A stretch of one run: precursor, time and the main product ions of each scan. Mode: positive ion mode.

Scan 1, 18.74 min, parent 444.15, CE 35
230.42 (int. 4)
282.07 (int. 100)
283.00 (int. 12)
283.73 (int. 4)
304.91 (int. 4)
347.04 (int. 17)
348.01 (int. 5)
362.74 (int. 9)
363.01 (int. 19)
363.79 (int. 3)
364.16 (int. 3)
425.87 (int. 3)
428.68 (int. 4)

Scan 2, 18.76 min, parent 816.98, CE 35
241.95 (int. 8)
242.17 (int. 6)
243.95 (int. 7)
343.87 (int. 12)
345.00 (int. 5)
345.90 (int. 21)
347.74 (int. 5)
347.94 (int. 5)
437.88 (int. 50)
438.82 (int. 9)
438.98 (int. 8)
439.87 (int. 100)
440.82 (int. 16)
441.87 (int. 45)
443.00 (int. 5)
443.92 (int. 5)
455.52 (int. 6)
457.51 (int. 4)
531.78 (int. 7)
533.84 (int. 17)
534.90 (int. 5)
535.80 (int. 6)
618.90 (int. 6)
619.10 (int. 5)
620.75 (int. 4)
620.99 (int. 5)
736.25 (int. 4)
786.59 (int. 4)

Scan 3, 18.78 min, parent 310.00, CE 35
174.96 (int. 6)
176.86 (int. 9)
177.09 (int. 7)
179.95 (int. 3)
201.88 (int. 10)
202.87 (int. 4)
203.88 (int. 20)
204.81 (int. 3)
207.94 (int. 8)
208.97 (int. 11)
210.04 (int. 9)
210.98 (int. 7)
217.96 (int. 4)
224.82 (int. 3)
239.84 (int. 4)
243.99 (int. 33)
244.99 (int. 24)
245.96 (int. 73)
246.94 (int. 19)
266.82 (int. 7)
267.86 (int. 72)
268.78 (int. 8)
280.90 (int. 17)
281.90 (int. 100)
282.89 (int. 12)

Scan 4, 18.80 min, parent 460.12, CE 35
218.80 (int. 13)
261.05 (int. 11)
283.88 (int. 15)
296.84 (int. 10)
331.24 (int. 13)
361.97 (int. 10)
362.95 (int. 100)
363.79 (int. 20)
368.05 (int. 12)
370.65 (int. 12)
410.78 (int. 10)
413.85 (int. 13)
414.55 (int. 11)
414.87 (int. 14)
416.15 (int. 10)
419.11 (int. 15)
419.74 (int. 56)
431.50 (int. 10)
435.49 (int. 10)
439.16 (int. 28)
440.86 (int. 41)
441.05 (int. 19)
441.78 (int. 19)
442.10 (int. 26)
443.03 (int. 18)
445.48 (int. 16)
447.96 (int. 11)
452.66 (int. 14)

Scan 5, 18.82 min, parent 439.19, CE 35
242.00 (int. 4)
260.09 (int. 100)
261.01 (int. 5)
324.89 (int. 13)
422.07 (int. 66)
423.05 (int. 4)

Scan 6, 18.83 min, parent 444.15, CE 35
281.99 (int. 100)
283.03 (int. 10)
323.97 (int. 7)
346.65 (int. 4)
347.03 (int. 23)
347.91 (int. 4)
348.05 (int. 5)
362.99 (int. 20)
364.02 (int. 8)
398.92 (int. 3)
423.06 (int. 4)
425.91 (int. 3)

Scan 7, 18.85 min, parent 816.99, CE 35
241.99 (int. 8)
244.01 (int. 5)
343.88 (int. 14)
345.88 (int. 16)
347.95 (int. 13)
437.91 (int. 48)
438.87 (int. 11)
439.87 (int. 100)
440.81 (int. 20)
441.79 (int. 44)
441.98 (int. 42)
443.90 (int. 4)
444.13 (int. 5)
455.35 (int. 7)
455.54 (int. 6)
456.99 (int. 4)
457.40 (int. 9)
457.72 (int. 7)
531.89 (int. 12)
532.84 (int. 4)
533.86 (int. 16)
535.97 (int. 6)
619.03 (int. 6)
619.27 (int. 4)
621.00 (int. 4)
679.78 (int. 3)
786.21 (int. 3)
801.36 (int. 3)

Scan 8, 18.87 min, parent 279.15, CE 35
99.97 (int. 8)
236.94 (int. 4)
261.96 (int. 100)
262.96 (int. 10)

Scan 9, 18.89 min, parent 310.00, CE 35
174.91 (int. 6)
176.91 (int. 11)
179.99 (int. 4)
201.88 (int. 13)
202.92 (int. 4)
203.90 (int. 24)
207.82 (int. 3)
208.05 (int. 4)
209.04 (int. 9)
209.79 (int. 4)
210.06 (int. 6)
211.03 (int. 5)
224.82 (int. 3)
231.55 (int. 4)
239.87 (int. 4)
243.95 (int. 29)
244.89 (int. 16)
245.08 (int. 15)
245.99 (int. 67)
246.97 (int. 13)
266.85 (int. 8)
267.84 (int. 60)
268.85 (int. 5)
281.02 (int. 10)
281.92 (int. 100)
282.93 (int. 12)
293.06 (int. 4)

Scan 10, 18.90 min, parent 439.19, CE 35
242.01 (int. 6)
242.18 (int. 4)
260.02 (int. 100)
261.02 (int. 7)
281.01 (int. 8)
307.90 (int. 3)
308.37 (int. 3)
324.87 (int. 18)
349.01 (int. 9)
393.81 (int. 4)
397.82 (int. 3)
420.77 (int. 7)
422.00 (int. 68)
423.07 (int. 9)

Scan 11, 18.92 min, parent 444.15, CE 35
258.77 (int. 4)
281.99 (int. 100)
282.91 (int. 12)
283.09 (int. 15)
311.63 (int. 7)
312.05 (int. 15)
312.52 (int. 4)
312.91 (int. 8)
317.02 (int. 9)
329.00 (int. 3)
347.04 (int. 26)
361.83 (int. 4)
363.03 (int. 30)
364.03 (int. 6)
396.09 (int. 6)
397.87 (int. 5)
398.12 (int. 3)
399.00 (int. 22)
402.60 (int. 5)
403.65 (int. 12)
403.87 (int. 12)
409.03 (int. 4)
421.32 (int. 4)
425.04 (int. 12)
425.87 (int. 5)
426.08 (int. 4)
427.19 (int. 7)
428.86 (int. 9)

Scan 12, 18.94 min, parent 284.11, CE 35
86.05 (int. 23)
183.91 (int. 19)
184.92 (int. 92)
201.45 (int. 44)
202.11 (int. 19)
210.94 (int. 19)
225.05 (int. 24)
232.91 (int. 28)
233.58 (int. 100)
233.95 (int. 31)
234.57 (int. 21)
236.85 (int. 27)
239.59 (int. 28)
239.83 (int. 95)
239.99 (int. 92)
240.93 (int. 29)
241.90 (int. 42)
242.68 (int. 19)
245.90 (int. 20)
263.81 (int. 37)
263.98 (int. 25)
264.85 (int. 46)
265.10 (int. 46)
265.82 (int. 18)
266.51 (int. 22)
266.87 (int. 41)
275.04 (int. 23)
275.87 (int. 34)

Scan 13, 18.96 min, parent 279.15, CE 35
99.99 (int. 9)
162.82 (int. 3)
230.45 (int. 5)
231.44 (int. 4)
260.98 (int. 4)
262.00 (int. 100)
263.08 (int. 11)

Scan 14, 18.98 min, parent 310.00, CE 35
174.78 (int. 7)
176.95 (int. 23)
177.92 (int. 3)
180.00 (int. 4)
201.91 (int. 11)
202.86 (int. 3)
203.87 (int. 23)
207.96 (int. 8)
209.00 (int. 7)
210.14 (int. 8)
210.98 (int. 7)
217.92 (int. 4)
239.83 (int. 4)
243.96 (int. 39)
245.00 (int. 22)
245.95 (int. 79)
246.94 (int. 15)
265.98 (int. 3)
266.91 (int. 7)
267.84 (int. 71)
268.86 (int. 9)
279.90 (int. 3)
280.94 (int. 12)
281.85 (int. 100)
282.82 (int. 13)
292.99 (int. 6)

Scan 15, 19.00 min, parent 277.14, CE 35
162.79 (int. 11)
180.05 (int. 4)
237.00 (int. 3)
259.97 (int. 100)
260.97 (int. 11)

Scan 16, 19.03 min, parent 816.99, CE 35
242.03 (int. 9)
243.94 (int. 4)
343.85 (int. 9)
345.82 (int. 13)
347.81 (int. 6)
347.99 (int. 5)
437.94 (int. 32)
438.93 (int. 7)
439.93 (int. 100)
440.91 (int. 14)
441.87 (int. 36)
443.87 (int. 5)
457.19 (int. 6)
457.40 (int. 6)
531.82 (int. 4)
533.94 (int. 15)
534.90 (int. 4)
535.91 (int. 6)
618.79 (int. 4)
619.00 (int. 4)
722.69 (int. 3)
777.80 (int. 3)

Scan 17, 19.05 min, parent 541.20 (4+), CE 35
282.01 (int. 100)
408.41 (int. 3)
408.75 (int. 3)
409.40 (int. 23)
409.99 (int. 26)
410.36 (int. 23)
411.10 (int. 8)
491.14 (int. 8)
491.44 (int. 7)
497.63 (int. 4)
509.41 (int. 4)
525.55 (int. 5)
736.27 (int. 48)
736.74 (int. 33)
737.26 (int. 14)
737.77 (int. 4)

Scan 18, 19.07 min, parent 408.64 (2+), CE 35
279.08 (int. 100)
279.49 (int. 22)
280.00 (int. 24)

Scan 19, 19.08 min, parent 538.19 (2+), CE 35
279.05 (int. 11)
408.36 (int. 100)
408.87 (int. 33)
409.39 (int. 4)

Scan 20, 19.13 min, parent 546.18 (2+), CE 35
286.95 (int. 6)
415.54 (int. 8)
416.37 (int. 100)
416.90 (int. 25)

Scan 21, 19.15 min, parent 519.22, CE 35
163.03 (int. 13)
259.05 (int. 12)
259.92 (int. 100)
281.00 (int. 27)
298.00 (int. 11)
324.86 (int. 20)
333.18 (int. 11)
356.11 (int. 11)
356.39 (int. 19)
368.99 (int. 31)
386.94 (int. 33)
387.96 (int. 46)
388.37 (int. 37)
388.69 (int. 28)
388.91 (int. 28)
389.17 (int. 26)
389.50 (int. 27)
390.00 (int. 37)
390.41 (int. 17)
408.46 (int. 21)
420.77 (int. 15)
421.54 (int. 51)
422.06 (int. 20)
437.87 (int. 13)
472.99 (int. 12)
473.85 (int. 17)
502.00 (int. 16)
502.88 (int. 20)

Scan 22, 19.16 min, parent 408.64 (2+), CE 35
279.04 (int. 100)
279.48 (int. 24)
279.96 (int. 7)

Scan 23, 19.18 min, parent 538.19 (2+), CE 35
278.99 (int. 14)
408.41 (int. 100)

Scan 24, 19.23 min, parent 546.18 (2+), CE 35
286.94 (int. 5)
415.61 (int. 12)
416.44 (int. 100)
416.86 (int. 33)

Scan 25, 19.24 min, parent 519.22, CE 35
258.95 (int. 11)
259.91 (int. 100)
324.96 (int. 18)
356.22 (int. 23)
356.74 (int. 17)
356.94 (int. 16)
368.96 (int. 26)
387.06 (int. 33)
387.91 (int. 32)
388.52 (int. 36)
388.88 (int. 35)
389.08 (int. 36)
389.37 (int. 23)
389.58 (int. 18)
389.88 (int. 26)
390.12 (int. 21)
408.48 (int. 27)
409.18 (int. 11)
420.91 (int. 13)
421.20 (int. 29)
421.62 (int. 62)
445.30 (int. 12)
451.85 (int. 9)
485.61 (int. 10)
500.11 (int. 11)
500.92 (int. 18)
501.09 (int. 25)
507.64 (int. 11)

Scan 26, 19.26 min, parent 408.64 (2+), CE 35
278.96 (int. 100)
279.54 (int. 27)
279.99 (int. 6)

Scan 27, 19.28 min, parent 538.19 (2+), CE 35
279.06 (int. 13)
408.40 (int. 100)
408.85 (int. 25)

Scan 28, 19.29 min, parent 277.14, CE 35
162.89 (int. 10)
180.00 (int. 4)
259.92 (int. 100)
260.70 (int. 5)
261.01 (int. 9)

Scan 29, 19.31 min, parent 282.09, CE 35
85.24 (int. 19)
119.64 (int. 7)
127.00 (int. 9)
166.86 (int. 10)
183.12 (int. 5)
183.91 (int. 15)
184.66 (int. 5)
185.01 (int. 84)
186.00 (int. 33)
199.42 (int. 12)
200.40 (int. 14)
200.51 (int. 18)
200.93 (int. 42)
231.45 (int. 43)
232.34 (int. 78)
232.68 (int. 100)
233.91 (int. 18)
234.06 (int. 29)
246.14 (int. 8)
263.79 (int. 10)
264.83 (int. 13)

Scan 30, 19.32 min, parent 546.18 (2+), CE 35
286.95 (int. 6)
415.46 (int. 6)
416.44 (int. 100)
416.85 (int. 34)
417.36 (int. 7)

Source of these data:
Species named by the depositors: Lotus japonicus
Acquired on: LTQ-FT (Thermo Fisher Scientific)
Sample: ecotype: B-129; tissue: stem; organism: Lotus japonicus
Project: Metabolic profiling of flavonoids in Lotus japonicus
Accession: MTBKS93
